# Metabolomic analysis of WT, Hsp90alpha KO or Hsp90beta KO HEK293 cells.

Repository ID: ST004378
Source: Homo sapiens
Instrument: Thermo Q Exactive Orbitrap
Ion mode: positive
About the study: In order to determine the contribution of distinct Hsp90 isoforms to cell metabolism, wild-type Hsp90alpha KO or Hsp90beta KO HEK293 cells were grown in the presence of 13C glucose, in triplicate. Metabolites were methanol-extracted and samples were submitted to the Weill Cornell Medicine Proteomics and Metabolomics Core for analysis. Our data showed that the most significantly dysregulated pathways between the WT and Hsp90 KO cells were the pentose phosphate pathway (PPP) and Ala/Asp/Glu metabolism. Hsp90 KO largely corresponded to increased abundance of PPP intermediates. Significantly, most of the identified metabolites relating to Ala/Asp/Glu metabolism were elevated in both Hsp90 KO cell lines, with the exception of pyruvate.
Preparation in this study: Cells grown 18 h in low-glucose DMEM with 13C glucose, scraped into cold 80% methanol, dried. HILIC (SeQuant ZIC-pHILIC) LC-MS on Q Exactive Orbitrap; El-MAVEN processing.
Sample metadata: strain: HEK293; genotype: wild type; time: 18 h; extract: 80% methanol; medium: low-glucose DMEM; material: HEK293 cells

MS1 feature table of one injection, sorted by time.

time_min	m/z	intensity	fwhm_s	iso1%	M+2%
10.69	135.102	4.7e4	8	-	-
10.71	231.097	3.7e5	20	-	-
10.71	186.107	2.6e5	17	-	-
10.71	291.118	2.6e5	15	-	-
10.71	307.059	2.4e5	13	-	-
10.71	284.079	1.9e5	13	-	-
10.71	389.177	1.7e5	8	-	-
10.71	113.071	1.5e5	18	-	-
10.71	190.107	1.0e5	19	-	-
10.71	107.047	1.0e5	10	-	-
10.71	161.092	8.5e4	12	-	-
10.71	91.049	8.5e4	6	-	-
10.71	128.107	8.2e4	20	-	-
10.71	99.055	8.0e4	27	-	-
10.71	222.107	7.9e4	7	-	-
10.71	455.198	7.9e4	10	-	-
10.71	253.079	6.0e4	11	-	-
10.71	192.086	5.7e4	14	-	-
10.71	336.127	5.4e4	10	-	-
10.71	112.050	3.0e4	8	-	-
10.73	150.014	2.9e5	8	-	-
10.73	126.055	2.8e5	36	-	-
10.73	164.092	2.7e5	10	-	-
10.73	204.086	2.5e5	12	-	-
10.73	202.071	2.3e5	18	-	-
10.73	451.239	2.2e5	8	-	-
10.73	473.119	1.5e5	11	-	-
10.73	144.065	1.2e5	15	-	-
10.73	290.065	1.1e5	7	-	-
10.73	294.061	1.1e5	6	-	-
10.73	170.092	1.1e5	25	-	-
10.73	200.103	1.1e5	6	-	-
10.73	150.058	1.0e5	19	-	-
10.73	168.096	9.8e4	13	-	-
10.73	342.072	8.5e4	7	-	-
10.73	133.097	8.5e4	6	-	-
10.73	234.076	8.1e4	8	-	-
10.73	236.113	7.9e4	19	-	-
10.73	194.117	7.0e4	6	-	-
10.73	306.075	6.4e4	7	-	-
10.73	174.160	5.9e4	10	-	-
10.73	359.156	5.9e4	12	-	-
10.73	404.056	5.6e4	8	-	-
10.73	243.043	5.4e4	7	-	-
10.73	392.287	3.0e4	8	-	-
10.75	300.082	2.9e5	7	-	-
10.75	105.042	1.9e5	26	-	-
10.75	240.117	1.7e5	10	-	-
10.75	233.113	1.6e5	20	-	-
10.75	347.085	1.6e5	8	-	-
10.75	103.086	1.6e5	24	-	-
10.75	202.180	1.3e5	26	-	-
10.75	177.100	1.3e5	10	-	-
10.75	138.055	1.2e5	19	-	-
10.75	404.161	1.1e5	11	-	-
10.75	230.140	1.1e5	18	-	-
10.75	329.041	1.1e5	12	-	-
10.75	277.096	8.6e4	7	-	-
10.75	172.152	7.1e4	8	-	-
10.75	353.051	6.4e4	5	-	-
10.75	117.102	5.6e4	25	-	-
10.75	412.101	5.5e4	6	-	-
10.75	128.143	5.3e4	30	-	-
10.77	309.087	1.6e5	6	-	-
10.77	361.171	1.5e5	6	-	-
10.77	370.052	1.4e5	6	-	-
10.77	208.091	1.4e5	8	-	-
10.77	158.037	9.7e4	28	-	-
10.77	477.127	7.3e4	5	-	-
10.77	268.102	6.9e4	7	-	-
10.77	310.123	3.4e4	10	-	-
10.79	331.069	3.6e5	6	-	-
10.79	220.082	3.4e5	14	-	-
10.79	243.108	2.0e5	7	-	-
10.79	222.029	2.0e5	7	-	-
10.79	483.148	1.7e5	5	-	-
10.79	246.119	1.6e5	7	-	-
10.79	498.215	1.4e5	6	-	-
10.79	330.073	1.3e5	7	-	-
10.79	263.049	1.1e5	6	-	-
10.79	399.129	9.9e4	5	-	-
10.81	359.168	2.8e5	6	-	-
10.81	553.118	2.3e5	5	-	-
10.81	449.160	2.1e5	5	-	-
10.81	127.087	2.0e5	33	-	-
10.81	492.195	2.0e5	6	-	-
10.81	461.166	1.8e5	6	-	-
10.83	379.118	2.2e5	7	-	-
10.85	184.006	2.7e5	14	-	-
10.85	572.186	2.6e5	9	-	-
10.85	389.345	2.5e5	26	-	-
10.85	714.201	2.1e5	7	-	-
10.85	251.069	1.6e5	8	-	-
10.87	184.052	3.3e5	12	-	-
10.87	184.096	2.8e5	26	-	-
10.89	135.001	3.5e5	6	-	-
10.89	274.122	3.1e5	12	-	-
10.89	184.042	3.0e5	12	-	-
10.89	562.184	1.8e5	8	-	-
10.91	242.126	2.7e5	9	-	-
10.91	130.723	2.3e5	13	-	-
10.91	294.095	2.2e5	7	-	-
10.91	130.725	2.0e5	11	-	-
10.91	285.193	1.1e5	14	-	-
10.91	71.072	1.1e5	16	-	-
10.92	351.080	3.9e5	12	32	-
10.92	265.715	2.6e5	9	-	-
10.92	130.720	1.9e5	7	-	-
10.92	137.071	1.3e5	13	-	-
10.92	677.009	1.2e5	11	-	-
10.92	146.343	1.2e5	12	-	-
10.92	441.533	1.1e5	9	-	-
10.94	886.811	2.9e5	6	-	-
10.94	84.204	2.5e5	11	-	-
10.94	329.004	2.4e5	7	-	-
10.94	104.106	1.8e5	8	-	-
10.94	522.174	1.2e5	11	-	-
10.96	100.355	2.8e5	14	-	-
10.96	163.081	2.7e5	13	-	-
10.96	121.763	1.3e5	9	-	-
10.98	86.096	3.9e5	21	-	-
10.98	163.085	3.1e5	12	-	-
10.98	84.199	2.8e5	6	-	-
10.98	73.377	2.6e5	12	-	-
10.98	795.278	2.6e5	7	-	-
10.98	100.357	2.2e5	7	-	-
10.98	84.200	2.0e5	11	-	-
10.98	183.733	1.5e5	15	-	-
10.98	184.417	1.3e5	22	-	-
10.98	92.136	1.3e5	12	-	-
10.98	83.890	6.5e4	11	-	-
11.00	703.745	3.5e5	4	-	-
11.00	540.002	2.7e5	14	-	-
11.00	163.089	2.3e5	5	-	-
11.00	80.973	2.2e5	13	-	-
11.00	183.803	1.7e5	6	-	-
11.00	102.129	1.1e5	8	-	-
11.00	92.000	6.4e4	9	-	-
11.02	140.011	1.1e5	22	-	-
11.04	827.763	3.1e5	7	-	-
11.04	162.021	7.2e4	7	-	-
11.06	982.308	2.3e5	7	-	-
11.06	83.918	2.1e5	5	-	-
11.06	890.274	2.0e5	6	-	-
11.06	683.468	2.0e5	5	-	-
11.06	76.020	1.1e5	18	-	-
11.06	117.520	9.7e4	7	-	-
11.06	79.779	7.9e4	7	-	-
11.08	981.304	1.8e5	5	-	-
11.08	117.055	6.1e4	6	-	-
11.10	399.144	1.6e5	18	-	-
11.12	132.056	3.6e5	5	-	-
11.12	922.258	2.4e5	7	-	-
11.12	122.257	2.3e5	11	-	-
11.12	184.112	1.9e5	9	-	-
11.12	312.104	1.6e5	6	-	-
11.12	952.282	7.0e4	6	-	-
11.14	463.125	2.9e5	15	-	-
11.14	76.021	2.4e5	12	-	-
11.14	77.021	2.3e5	15	-	-
11.14	137.071	1.4e5	6	-	-
11.14	154.098	1.2e5	12	-	-
11.16	799.242	2.7e5	11	-	-
11.16	186.052	1.6e5	14	-	-
11.18	235.022	2.9e5	6	-	-
11.20	820.220	1.7e5	9	-	-
11.20	129.066	1.6e5	12	-	-
11.22	405.197	2.0e5	9	-	-
11.22	429.056	1.4e5	6	-	-
11.22	282.118	1.3e5	7	-	-
11.22	310.462	1.0e5	11	-	-
11.22	369.118	7.3e4	19	-	-
11.24	134.063	2.5e5	5	-	-
11.24	82.048	7.6e4	14	-	-
11.26	90.091	3.5e5	46	-	-
11.26	189.087	3.5e5	11	-	-
11.26	637.156	3.1e5	26	-	-
11.26	150.073	2.9e5	12	-	-
11.26	126.055	2.8e5	64	-	-
11.26	252.107	2.7e5	13	-	-
11.26	131.047	2.0e5	11	-	-
11.26	184.249	1.6e5	11	-	-
11.26	86.353	1.5e5	8	-	-
11.26	312.092	1.5e5	18	-	-
11.26	556.742	6.9e4	13	-	-
11.28	134.063	3.3e5	7	-	-
11.28	172.060	3.1e5	13	-	-
11.28	184.242	1.5e5	7	-	-
11.28	85.028	8.8e4	14	-	-
11.28	75.031	7.7e4	5	-	-
11.28	101.751	6.6e4	13	-	-
11.28	133.040	6.3e4	9	-	-
11.30	121.668	1.9e5	12	-	-
11.30	73.707	7.3e4	7	-	-
11.30	91.324	6.1e4	5	-	-
11.30	114.071	5.1e4	7	-	-
11.31	148.049	3.9e5	14	-	-
11.31	130.054	3.6e5	13	-	-
11.31	471.140	3.6e5	11	-	-
11.31	279.129	2.6e5	9	-	-
11.31	316.133	2.0e5	8	-	-
11.31	315.149	1.7e5	14	-	-
11.31	159.113	1.6e5	377	-	-
11.31	331.126	1.6e5	22	-	-
11.31	170.039	1.4e5	14	-	-
11.31	778.223	7.5e4	6	-	-
11.33	150.072	3.0e5	12	-	-
11.33	154.016	2.2e5	13	-	-
11.33	208.092	1.9e5	13	-	-
11.33	296.090	1.5e5	14	-	-
11.35	595.158	3.2e5	13	32	-
11.35	148.047	3.0e5	11	-	-
11.35	148.072	2.6e5	20	-	-
11.35	148.076	2.1e5	9	-	-
11.35	293.091	2.1e5	9	-	-
11.35	493.122	2.0e5	13	-	-
11.35	784.243	1.8e5	13	-	-
11.35	276.119	1.3e5	7	-	-
11.35	136.112	1.1e5	5	-	-
11.37	276.084	1.9e5	14	-	-
11.37	195.088	1.7e5	378	-	-
11.37	347.167	1.5e5	15	-	-
11.37	623.159	1.4e5	15	-	-
11.37	289.078	1.1e5	9	-	-
11.37	478.163	9.9e4	8	-	-
11.37	206.152	9.7e4	15	-	-
11.37	270.064	9.2e4	6	-	-
11.37	148.019	6.3e4	11	-	-
11.39	316.076	3.2e5	14	-	-
11.39	166.097	1.5e5	44	-	-
11.39	365.112	1.0e5	11	-	-
11.39	230.140	9.2e4	124	-	-
11.39	333.060	8.9e4	13	-	-
11.39	617.140	8.4e4	4	-	-
11.39	359.064	8.1e4	5	-	-
11.39	139.050	7.9e4	4	-	-
11.39	349.117	3.5e4	12	-	-
11.41	232.140	2.3e5	13	-	-
11.41	274.068	1.9e5	12	-	-
11.41	136.051	1.7e5	5	-	-
11.41	310.056	1.5e5	13	-	-
11.41	263.054	9.9e4	20	-	-
11.41	144.138	9.2e4	18	-	-
11.41	638.158	7.8e4	25	-	-
11.41	493.163	7.0e4	12	-	-
11.41	98.060	6.7e4	15	-	-
11.43	353.108	2.0e5	22	-	-
11.43	452.187	1.4e5	13	-	-
11.43	489.114	1.2e5	12	-	-
11.43	194.048	9.5e4	9	-	-
11.43	99.055	9.2e4	5	-	-
11.43	437.134	6.9e4	11	-	-
11.43	247.166	6.1e4	7	-	-
11.45	204.134	1.4e5	18	-	-
11.45	309.129	9.0e4	24	-	-
11.45	535.120	7.2e4	13	-	-
11.45	97.040	6.9e4	37	-	-
11.45	173.128	6.7e4	14	-	-
11.45	282.118	6.7e4	13	-	-
11.45	120.056	6.1e4	17	-	-
11.45	184.035	4.0e4	8	-	-
11.45	77.615	3.2e4	9	-	-
11.47	123.100	1.2e5	32	-	-
11.47	201.087	1.1e5	12	-	-
11.47	154.097	9.6e4	40	-	-
11.47	222.029	9.3e4	28	-	-
11.47	170.042	9.0e4	19	-	-
11.47	389.121	8.7e4	15	-	-
11.47	140.002	7.7e4	8	-	-
11.47	97.076	6.6e4	15	-	-
11.47	160.097	3.4e4	11	-	-
11.49	304.113	3.6e5	12	-	-
11.49	768.121	2.8e5	18	25	-
11.49	346.047	2.1e5	22	-	-
11.49	158.037	1.2e5	11	-	-
11.49	487.179	1.2e5	7	-	-
11.49	519.178	1.0e5	19	-	-
11.49	134.063	8.3e4	9	-	-
11.49	126.091	7.7e4	6	-	-
11.49	192.024	7.3e4	9	-	-
11.49	611.196	6.4e4	9	-	-
11.49	312.104	3.2e4	13	-	-
11.51	301.170	1.7e5	30	-	-
11.51	613.158	1.5e5	26	-	-
11.51	226.101	1.3e5	17	-	-
11.51	277.103	1.2e5	8	-	-
11.51	352.054	1.2e5	14	-	-
11.51	664.115	8.6e4	26	-	-
11.51	493.091	8.0e4	9	-	-
11.51	143.081	7.4e4	12	-	-
11.51	146.081	6.3e4	19	-	-
11.51	90.273	3.1e4	12	-	-
11.53	328.124	1.7e5	12	-	-
11.53	130.046	1.5e5	9	-	-
11.53	175.071	1.1e5	14	-	-
11.53	258.074	1.1e5	12	-	-
11.53	207.058	1.1e5	17	-	-
11.53	323.101	8.7e4	18	-	-
11.53	157.074	7.0e4	17	-	-
11.53	111.092	6.2e4	9	-	-
11.53	207.159	5.8e4	365	-	-
11.53	299.084	5.5e4	8	-	-
11.53	182.032	3.5e4	6	-	-
11.53	150.055	3.4e4	25	-	-
11.55	137.055	2.3e5	13	-	-
11.55	326.095	2.0e5	11	-	-
11.55	116.034	1.6e5	12	-	-
11.55	451.166	1.3e5	9	-	-
11.55	333.086	1.1e5	18	-	-
11.55	129.066	9.4e4	34	-	-
11.55	416.142	7.2e4	8	-	-
11.55	151.064	7.0e4	11	-	-
11.55	291.064	6.2e4	20	-	-
11.55	144.102	5.9e4	18	-	-
11.55	178.024	5.8e4	12	-	-
11.55	242.063	5.4e4	7	-	-
11.55	305.117	3.6e4	8	-	-
11.57	88.039	3.9e5	12	-	-
11.57	380.129	3.8e5	11	18	17
11.57	105.042	2.7e5	24	-	-
11.57	157.061	1.6e5	14	-	-
11.57	438.124	1.2e5	12	-	-
11.57	74.024	9.8e4	9	-	-
11.57	197.164	8.9e4	24	-	-
11.57	322.070	7.1e4	18	-	-
11.57	790.102	6.6e4	7	-	-
11.57	400.145	6.5e4	12	-	-
11.57	241.079	6.1e4	5	-	-
11.57	266.094	5.6e4	13	-	-
11.57	324.149	4.3e4	21	-	-
11.59	206.048	1.7e5	12	-	-
11.59	190.107	1.2e5	56	-	-
11.59	194.117	9.7e4	33	-	-
11.59	134.063	9.3e4	4	-	-
11.59	340.080	8.7e4	20	-	-
11.59	81.053	8.6e4	20	-	-
11.59	133.105	7.2e4	31	-	-
11.59	125.107	6.7e4	11	-	-
11.59	140.082	5.7e4	23	-	-
11.59	133.097	3.2e4	13	-	-
11.59	101.752	2.9e4	12	-	-
11.61	449.116	3.1e5	8	15	-
11.61	203.052	2.5e5	12	-	-
11.61	337.123	2.1e5	9	-	-
11.61	138.055	1.9e5	14	-	-
11.61	306.075	1.9e5	26	-	-
11.61	168.065	1.1e5	14	-	-
11.61	182.081	9.6e4	19	-	-
11.61	308.066	9.0e4	22	-	-
11.61	115.095	8.6e4	36	-	-
11.61	222.144	8.3e4	11	-	-
11.61	173.092	7.8e4	26	-	-
11.61	318.048	7.7e4	6	-	-
11.61	468.134	7.2e4	8	-	-
11.61	184.044	7.0e4	9	-	-
11.61	158.096	6.9e4	15	-	-
11.61	455.136	6.7e4	5	-	-
11.61	412.041	5.8e4	7	-	-
11.61	162.112	5.7e4	10	-	-
11.61	290.085	5.4e4	8	-	-
11.61	350.076	5.1e4	19	-	-
11.61	121.069	5.0e4	9	-	-
11.61	202.123	4.6e4	26	-	-
11.63	324.045	2.8e5	11	-	-
11.63	319.160	2.4e5	13	-	-
11.63	485.129	1.9e5	11	-	-
11.63	244.079	1.8e5	12	-	-
11.63	498.146	1.6e5	12	-	-
11.63	507.111	1.6e5	11	-	-
11.63	210.107	1.6e5	12	-	-
11.63	395.119	1.5e5	11	-	-
11.63	199.044	1.5e5	11	-	-
11.63	475.160	1.5e5	12	-	-
11.63	609.146	1.3e5	9	-	-
11.63	302.063	1.2e5	14	-	-
11.63	287.075	1.2e5	7	-	-
11.63	177.062	1.2e5	7	-	-
11.63	175.119	1.1e5	17	-	-
11.63	492.125	8.2e4	11	-	-
11.63	631.128	7.8e4	8	-	-
11.63	112.050	7.5e4	10	-	-
11.63	198.097	7.3e4	14	-	-
11.63	207.088	7.1e4	13	-	-
11.63	249.063	6.3e4	11	-	-
11.63	318.130	6.0e4	13	-	-
11.63	320.065	5.9e4	13	-	-
11.63	102.131	5.4e4	9	-	-
11.63	184.096	5.4e4	6	-	-
11.63	186.185	5.0e4	27	-	-
11.63	373.137	4.1e4	6	-	-
11.65	268.102	2.5e5	15	-	-
11.65	410.140	1.9e5	9	28	-
11.65	234.076	1.6e5	13	-	-
11.65	132.065	1.5e5	42	-	-
11.65	110.071	1.3e5	25	-	-
11.65	228.027	1.0e5	9	-	-
11.65	260.196	8.0e4	11	-	-
11.65	161.092	5.0e4	9	-	-
11.65	301.043	4.9e4	5	-	-
11.65	310.469	3.4e4	15	-	-
